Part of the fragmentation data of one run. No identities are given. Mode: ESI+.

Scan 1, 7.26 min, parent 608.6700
109.069 (17); 124.057 (24); 173.069 (12); 209.057 (10); 282.303 (23); 296.318 (155); 297.323 (38); 300.313 (26); 338.367 (13); 352.384 (197); 353.391 (32); 354.387 (13); 356.382 (22); 433.309 (10); 434.302 (11); 469.290 (10); 528.434 (10); 588.467 (16); 590.662 (63); 591.664 (30); 592.670 (11); 605.425 (51); 605.506 (26); 606.425 (26); 606.467 (26); 606.549 (13); 606.654 (17); 608.669 (999)

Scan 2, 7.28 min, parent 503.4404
95.052 (39); 97.067 (30); 112.094 (24); 121.069 (23); 123.088 (27); 149.105 (34); 179.049 (23); 189.068 (23); 189.144 (24); 191.087 (28); 203.156 (27); 301.163 (99); 500.379 (20); 501.424 (548); 503.439 (999)

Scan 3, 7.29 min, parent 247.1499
107.028 (117); 124.058 (999); 125.063 (74); 148.060 (292); 149.065 (45); 165.090 (90)

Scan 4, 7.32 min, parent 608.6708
102.019 (8); 124.056 (27); 125.062 (11); 135.096 (11); 140.078 (8); 149.105 (13); 163.136 (9); 209.059 (9); 293.196 (9); 296.319 (197); 297.321 (51); 300.318 (20); 324.352 (19); 352.384 (159); 353.387 (57); 354.385 (12); 355.059 (9); 356.381 (23); 588.453 (11); 590.659 (65); 591.663 (20); 592.665 (10); 605.427 (25); 605.486 (14); 606.440 (25); 606.476 (33); 606.650 (16); 608.670 (999)

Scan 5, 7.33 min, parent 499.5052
69.032 (150); 81.033 (321); 83.049 (372); 95.051 (420); 97.068 (999); 109.070 (711); 111.085 (619); 123.088 (350); 125.102 (286); 127.009 (154); 137.105 (394); 203.161 (86); 221.205 (106); 237.095 (94); 243.198 (103); 255.214 (101); 270.231 (93); 283.254 (130); 421.274 (139); 429.326 (428); 430.332 (151); 441.364 (90); 445.471 (122); 496.508 (100); 497.274 (73); 497.350 (192); 497.389 (154); 497.498 (87)

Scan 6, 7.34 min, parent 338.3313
71.047 (129); 81.032 (227); 88.038 (208); 95.055 (127); 97.066 (284); 98.067 (148); 100.043 (165); 102.060 (140); 121.071 (354); 153.104 (155); 163.125 (163); 256.245 (657); 296.316 (270); 338.331 (999)

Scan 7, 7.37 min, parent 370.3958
149.017 (20); 268.960 (23); 284.998 (39); 326.329 (59); 352.384 (206); 353.388 (52); 368.380 (321); 370.395 (999)

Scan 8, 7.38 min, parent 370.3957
85.067 (20); 326.335 (24); 352.384 (200); 353.389 (35); 368.379 (281); 368.416 (51); 370.396 (999)

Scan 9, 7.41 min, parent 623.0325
269.923 (42); 287.933 (44); 289.929 (71); 291.925 (43); 331.943 (99); 351.952 (69); 353.948 (50); 393.962 (203); 413.970 (126); 415.967 (119); 455.983 (169); 457.979 (58); 475.990 (191); 477.985 (362); 478.985 (40); 540.003 (947); 541.006 (111); 558.015 (299); 621.450 (71); 621.504 (68); 623.032 (999)

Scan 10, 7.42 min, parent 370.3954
326.331 (17); 352.384 (254); 353.387 (23); 354.393 (20); 368.378 (371); 370.395 (999)

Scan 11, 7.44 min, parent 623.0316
289.929 (44); 331.944 (87); 351.951 (64); 393.963 (180); 413.970 (109); 415.964 (94); 455.982 (145); 457.978 (43); 475.989 (160); 477.985 (297); 478.985 (36); 540.004 (850); 541.006 (78); 558.015 (244); 559.019 (37); 621.448 (42); 621.507 (41); 623.031 (999)

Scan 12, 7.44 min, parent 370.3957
147.090 (22); 284.996 (23); 352.384 (195); 353.390 (44); 354.389 (27); 368.380 (268); 368.413 (82); 370.394 (999)

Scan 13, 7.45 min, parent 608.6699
125.069 (9); 133.073 (11); 137.018 (11); 149.106 (12); 195.078 (14); 284.299 (10); 296.318 (187); 297.321 (46); 300.309 (36); 308.244 (9); 309.154 (9); 338.360 (9); 351.180 (13); 352.384 (205); 353.388 (39); 356.374 (24); 357.377 (10); 411.353 (14); 433.303 (50); 434.300 (23); 590.661 (51); 591.660 (34); 592.664 (9); 605.424 (55); 605.495 (28); 606.421 (42); 606.649 (16); 608.670 (999)

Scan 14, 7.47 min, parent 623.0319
289.929 (62); 291.925 (40); 331.942 (100); 351.951 (51); 353.946 (38); 393.963 (184); 413.971 (118); 415.966 (128); 455.982 (160); 457.976 (42); 475.990 (182); 477.986 (333); 478.986 (46); 540.004 (862); 541.007 (83); 558.013 (289); 621.451 (58); 621.505 (49); 623.032 (999)

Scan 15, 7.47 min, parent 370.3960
130.130 (14); 312.310 (16); 313.314 (16); 352.384 (154); 353.385 (45); 354.393 (17); 368.379 (230); 370.396 (999)

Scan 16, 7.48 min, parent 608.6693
135.089 (10); 157.081 (10); 195.078 (10); 203.159 (10); 296.319 (162); 297.319 (45); 300.313 (31); 339.368 (9); 351.183 (41); 352.198 (13); 352.384 (186); 353.386 (66); 356.384 (11); 371.089 (10); 531.234 (10); 565.375 (9); 579.267 (9); 590.664 (58); 591.666 (40); 592.665 (12); 605.426 (36); 605.479 (25); 606.387 (10); 606.431 (27); 606.519 (22); 606.645 (10); 606.691 (10); 608.670 (999)

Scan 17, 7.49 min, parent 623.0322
289.931 (55); 291.926 (37); 331.943 (88); 351.950 (72); 393.963 (186); 413.971 (112); 415.964 (111); 455.982 (155); 457.978 (57); 475.989 (176); 477.985 (350); 540.004 (916); 541.007 (102); 558.015 (294); 623.032 (999)

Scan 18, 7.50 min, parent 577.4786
105.039 (25); 109.068 (35); 142.912 (25); 147.090 (25); 181.062 (25); 236.216 (47); 268.285 (64); 293.198 (265); 294.197 (100); 296.320 (178); 297.201 (26); 297.318 (51); 318.198 (40); 324.352 (135); 352.382 (69); 371.212 (46); 372.211 (31); 562.628 (60); 574.464 (82); 574.530 (28); 575.350 (41); 575.419 (131); 575.465 (239); 577.479 (999)

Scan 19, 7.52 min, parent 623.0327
269.924 (38); 287.935 (36); 289.929 (71); 290.914 (40); 291.925 (41); 331.942 (114); 333.939 (41); 351.951 (82); 393.964 (187); 395.960 (37); 413.970 (113); 415.965 (121); 455.982 (179); 457.978 (53); 475.989 (198); 477.986 (333); 540.004 (911); 541.006 (91); 558.016 (255); 623.032 (999)

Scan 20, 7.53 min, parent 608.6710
109.067 (20); 123.087 (10); 124.056 (36); 151.085 (13); 282.306 (11); 296.320 (218); 297.322 (43); 300.314 (22); 301.321 (11); 313.264 (12); 338.366 (12); 351.180 (27); 352.187 (14); 352.384 (208); 353.386 (72); 356.380 (31); 411.350 (17); 435.319 (14); 443.343 (11); 590.660 (74); 591.659 (41); 605.385 (12); 605.428 (23); 605.493 (19); 606.418 (26); 606.468 (30); 606.517 (28); 608.669 (999)

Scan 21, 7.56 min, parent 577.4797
109.069 (52); 149.072 (56); 159.088 (60); 165.028 (52); 187.125 (55); 236.218 (81); 268.288 (117); 282.269 (60); 293.195 (165); 294.197 (73); 296.319 (370); 297.320 (80); 317.190 (85); 318.203 (75); 324.353 (332); 325.361 (67); 335.210 (52); 352.385 (130); 562.628 (134); 563.631 (87); 574.395 (69); 574.452 (453); 575.395 (165); 575.463 (727); 577.480 (999)

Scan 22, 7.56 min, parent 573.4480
95.051 (40); 121.036 (104); 138.064 (34); 147.091 (55); 264.258 (33); 291.177 (73); 293.198 (70); 299.188 (32); 313.289 (45); 317.196 (643); 318.202 (108); 319.202 (32); 411.355 (201); 412.367 (44); 473.347 (46); 513.436 (45); 570.478 (40); 571.431 (233); 573.448 (999)

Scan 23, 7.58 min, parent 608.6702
109.070 (11); 124.057 (74); 135.092 (11); 149.106 (11); 195.075 (10); 251.107 (14); 277.204 (12); 281.198 (11); 296.319 (202); 297.324 (33); 300.313 (29); 324.350 (20); 351.186 (14); 352.348 (13); 352.385 (149); 353.389 (50); 356.378 (32); 441.328 (10); 443.340 (22); 590.656 (76); 591.664 (24); 605.390 (16); 605.422 (15); 605.481 (29); 606.421 (11); 606.483 (34); 606.649 (10); 608.669 (999)

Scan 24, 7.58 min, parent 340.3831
97.069 (21); 107.053 (16); 128.077 (17); 149.108 (26); 170.139 (23); 256.247 (128); 296.321 (19); 338.275 (57); 338.333 (38); 340.383 (999)

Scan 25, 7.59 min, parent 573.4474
121.037 (46); 159.090 (25); 195.075 (25); 209.059 (21); 237.093 (25); 255.104 (22); 282.267 (25); 283.246 (23); 291.174 (21); 305.165 (21); 317.196 (635); 318.201 (90); 319.206 (28); 411.356 (96); 555.443 (25); 570.471 (37); 570.538 (25); 571.435 (116); 573.448 (999)

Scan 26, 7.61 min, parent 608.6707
109.069 (11); 124.058 (81); 125.042 (11); 135.087 (10); 137.106 (11); 149.108 (22); 205.174 (21); 277.197 (12); 282.300 (21); 296.319 (242); 297.321 (45); 300.313 (28); 313.263 (14); 324.350 (13); 351.186 (23); 352.384 (158); 353.389 (51); 356.381 (32); 357.383 (11); 443.342 (22); 590.663 (91); 591.666 (42); 605.359 (12); 605.415 (14); 605.471 (25); 605.516 (26); 606.468 (26); 608.671 (999)

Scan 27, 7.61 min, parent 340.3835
81.033 (17); 95.052 (38); 97.069 (26); 109.070 (44); 123.008 (20); 123.087 (21); 256.247 (106); 338.275 (29); 338.328 (36); 340.384 (999)

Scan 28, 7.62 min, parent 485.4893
67.015 (116); 69.031 (101); 81.033 (601); 83.049 (360); 95.052 (999); 97.067 (475); 107.054 (225); 108.997 (273); 109.070 (936); 111.085 (223); 121.034 (409); 121.071 (568); 123.087 (642); 127.009 (665); 135.089 (409); 137.105 (264); 141.027 (113); 149.106 (590); 151.120 (141); 163.125 (189); 179.157 (202); 183.079 (119); 197.169 (108); 205.175 (495); 206.180 (119); 281.196 (173); 431.455 (270); 432.457 (105)

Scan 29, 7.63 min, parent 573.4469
135.089 (43); 171.097 (45); 195.078 (45); 317.197 (649); 318.199 (130); 319.207 (42); 411.355 (107); 412.360 (60); 473.357 (39); 507.470 (63); 570.487 (55); 571.382 (47); 571.473 (96); 573.447 (999)

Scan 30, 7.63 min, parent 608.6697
111.083 (21); 124.058 (141); 125.051 (15); 127.010 (13); 149.107 (13); 165.068 (13); 195.076 (10); 205.175 (11); 279.180 (12); 281.205 (15); 296.318 (192); 297.321 (17); 300.314 (27); 313.265 (12); 338.377 (10); 352.384 (218); 353.390 (60); 354.394 (11); 356.379 (25); 357.384 (19); 443.343 (15); 590.658 (74); 591.662 (52); 605.409 (16); 605.466 (32); 606.479 (32); 606.656 (22); 608.671 (999)

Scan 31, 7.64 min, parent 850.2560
73.008 (41); 167.032 (58); 223.045 (163); 225.025 (65); 239.078 (57); 281.039 (71); 284.996 (132); 285.994 (42); 297.070 (84); 299.049 (275); 300.050 (106); 301.049 (62); 341.007 (80); 355.060 (999); 356.061 (306); 357.061 (152); 358.053 (56); 359.019 (303); 360.020 (106); 361.016 (55); 371.092 (315); 372.093 (118); 373.081 (94); 429.082 (292); 430.084 (88); 431.080 (75); 445.114 (102); 446.117 (54)

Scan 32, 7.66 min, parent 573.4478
107.053 (28); 267.111 (24); 307.175 (32); 317.197 (587); 318.198 (83); 473.356 (63); 507.470 (50); 554.515 (39); 570.503 (25); 571.269 (26); 571.387 (31); 571.435 (94); 571.495 (91); 573.449 (999)

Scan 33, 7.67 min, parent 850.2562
149.019 (69); 167.031 (78); 223.047 (140); 225.025 (71); 266.985 (47); 281.037 (62); 284.995 (194); 285.997 (75); 297.069 (64); 299.048 (340); 300.047 (112); 341.005 (73); 355.061 (999); 356.061 (285); 357.057 (181); 358.063 (48); 359.019 (366); 360.019 (95); 361.015 (65); 371.094 (332); 372.093 (145); 373.084 (92); 415.030 (58); 429.084 (214); 430.083 (72); 431.080 (71); 445.114 (87); 446.114 (48)

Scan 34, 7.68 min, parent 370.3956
102.059 (23); 352.385 (141); 353.387 (27); 368.380 (999); 370.396 (580)

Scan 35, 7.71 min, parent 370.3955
85.065 (25); 88.042 (35); 116.076 (22); 352.385 (157); 353.386 (38); 368.379 (999); 370.395 (601)

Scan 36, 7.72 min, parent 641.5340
97.067 (19); 135.091 (21); 205.065 (19); 283.258 (18); 383.229 (22); 411.356 (41); 412.357 (20); 638.416 (23); 638.481 (36); 639.450 (17); 639.505 (37); 639.620 (20); 641.533 (999)

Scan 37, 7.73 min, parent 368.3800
71.048 (7); 83.049 (6); 88.040 (39); 97.067 (6); 102.058 (36); 116.075 (13); 123.087 (6); 144.110 (9); 172.147 (6); 186.165 (6); 200.179 (6); 228.215 (13); 237.093 (7); 284.281 (11); 312.316 (5); 352.384 (76); 353.386 (6); 366.365 (9); 368.380 (999)

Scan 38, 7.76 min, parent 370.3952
88.041 (23); 352.384 (130); 353.384 (25); 368.380 (999); 370.395 (699)

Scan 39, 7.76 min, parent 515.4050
95.051 (14); 109.068 (16); 123.011 (15); 210.199 (17); 228.214 (26); 231.047 (13); 256.248 (112); 257.252 (21); 274.264 (12); 283.250 (137); 284.251 (30); 284.286 (13); 311.279 (24); 444.390 (12); 483.281 (14); 483.377 (522); 484.380 (227); 485.381 (44); 494.492 (18); 495.493 (28); 496.492 (17); 501.392 (12); 512.408 (29); 512.503 (64); 513.341 (18); 513.406 (50); 513.506 (46); 515.403 (999)

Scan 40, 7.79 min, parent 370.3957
71.047 (25); 85.066 (21); 88.040 (48); 102.058 (26); 144.112 (27); 352.383 (211); 353.386 (98); 368.380 (966); 370.395 (999)

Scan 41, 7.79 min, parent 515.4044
256.247 (95); 257.250 (17); 283.249 (82); 457.360 (17); 483.319 (16); 483.377 (700); 484.381 (247); 485.383 (44); 494.493 (19); 501.390 (15); 512.500 (48); 513.426 (31); 513.506 (46); 515.404 (999)

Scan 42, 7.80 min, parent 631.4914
149.105 (34); 151.123 (20); 167.116 (17); 195.117 (27); 223.044 (21); 313.264 (35); 319.214 (229); 320.218 (46); 355.061 (23); 357.058 (24); 375.243 (93); 376.247 (19); 428.351 (20); 457.356 (18); 474.302 (39); 475.310 (18); 530.371 (44); 586.433 (34); 587.434 (19); 628.465 (28); 628.531 (49); 629.372 (825); 629.497 (107); 629.544 (74); 631.491 (999)

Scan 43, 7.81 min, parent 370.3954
88.041 (25); 102.058 (57); 116.075 (30); 352.384 (208); 353.387 (38); 368.380 (964); 370.395 (999)

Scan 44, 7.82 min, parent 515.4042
95.052 (29); 123.087 (18); 137.029 (17); 149.108 (20); 200.174 (23); 256.249 (138); 257.251 (33); 274.260 (32); 283.249 (134); 284.259 (19); 458.362 (21); 483.376 (567); 484.380 (210); 485.386 (42); 494.492 (22); 495.502 (19); 512.439 (19); 512.502 (90); 513.249 (18); 513.420 (33); 513.510 (56); 515.404 (999)

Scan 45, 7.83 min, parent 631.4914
123.014 (25); 203.087 (21); 221.100 (21); 223.047 (21); 223.080 (21); 225.023 (34); 283.257 (18); 284.990 (17); 299.045 (29); 313.262 (32); 319.214 (170); 320.218 (17); 355.062 (26); 356.062 (25); 375.241 (86); 388.221 (20); 428.361 (39); 474.307 (74); 475.314 (23); 530.365 (34); 531.382 (18); 586.438 (74); 588.442 (24); 628.524 (18); 629.373 (436); 629.464 (71); 629.515 (110); 631.491 (999)

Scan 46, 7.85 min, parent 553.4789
97.067 (10); 121.034 (8); 225.027 (9); 237.093 (17); 264.253 (39); 268.287 (17); 282.271 (11); 282.303 (10); 283.252 (13); 296.318 (231); 297.322 (43); 298.329 (9); 299.189 (9); 300.271 (11); 300.311 (29); 349.221 (15); 350.224 (9); 385.289 (10); 483.379 (13); 515.403 (22); 516.408 (14); 534.593 (34); 535.602 (12); 550.627 (127); 551.361 (15); 551.405 (11); 551.634 (78); 553.478 (999)

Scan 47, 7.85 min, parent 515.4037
101.036 (17); 123.085 (24); 206.176 (19); 228.215 (34); 256.247 (137); 257.253 (71); 274.267 (18); 283.248 (77); 284.254 (41); 285.257 (19); 311.284 (19); 457.354 (36); 458.392 (22); 483.378 (640); 484.378 (264); 485.391 (43); 494.505 (27); 501.390 (23); 512.504 (134); 513.392 (23); 513.508 (59); 515.403 (999)

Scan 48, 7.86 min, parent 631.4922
123.013 (37); 137.031 (36); 137.063 (40); 176.058 (44); 209.065 (41); 221.099 (34); 223.046 (49); 225.029 (47); 284.995 (54); 299.047 (44); 313.264 (42); 319.212 (249); 320.217 (57); 355.061 (85); 375.245 (101); 418.242 (71); 428.364 (150); 474.306 (177); 475.316 (108); 530.374 (186); 531.373 (54); 586.440 (160); 628.496 (86); 628.542 (68); 629.368 (90); 629.473 (78); 629.519 (144); 631.491 (999)

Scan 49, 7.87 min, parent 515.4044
95.053 (19); 107.051 (15); 121.072 (23); 124.058 (15); 127.010 (16); 128.011 (17); 205.176 (26); 222.127 (14); 256.247 (115); 257.249 (31); 274.257 (13); 283.248 (68); 284.250 (13); 444.372 (15); 473.380 (22); 483.296 (15); 483.376 (547); 483.448 (14); 484.383 (185); 485.386 (25); 495.484 (13); 512.500 (47); 513.269 (19); 513.337 (12); 513.416 (20); 513.509 (54); 515.404 (999)

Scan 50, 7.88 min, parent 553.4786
197.058 (8); 211.072 (9); 223.046 (17); 237.091 (13); 268.285 (9); 282.300 (22); 283.254 (17); 284.252 (9); 296.318 (214); 297.322 (66); 298.328 (9); 299.047 (8); 300.318 (17); 349.227 (9); 385.278 (10); 386.293 (10); 515.404 (44); 534.593 (34); 535.597 (11); 550.358 (26); 550.538 (8); 550.625 (178); 551.285 (10); 551.358 (30); 551.432 (12); 551.512 (9); 551.631 (105); 553.477 (999)

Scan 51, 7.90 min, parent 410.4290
81.033 (8); 88.040 (10); 88.076 (6); 95.050 (9); 97.068 (8); 102.060 (9); 107.053 (8); 109.034 (8); 109.068 (6); 121.072 (7); 130.093 (5); 145.077 (6); 149.069 (6); 158.128 (8); 159.092 (6); 161.071 (7); 163.125 (6); 172.145 (6); 175.089 (8); 189.109 (7); 212.219 (8); 240.251 (12); 275.261 (6); 340.347 (189); 341.350 (53); 368.385 (7); 410.429 (999)

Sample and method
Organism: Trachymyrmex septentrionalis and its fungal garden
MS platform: impact HD
Extract: dichloromethane:methanol 2:1
Material: fungus garden
Latitude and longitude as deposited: 34.92 N, 79.35 W
Study: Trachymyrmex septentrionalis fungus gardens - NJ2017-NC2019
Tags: Trachymyrmex septentrionalis, Fungus garden, Fungus-growing ants
MassIVE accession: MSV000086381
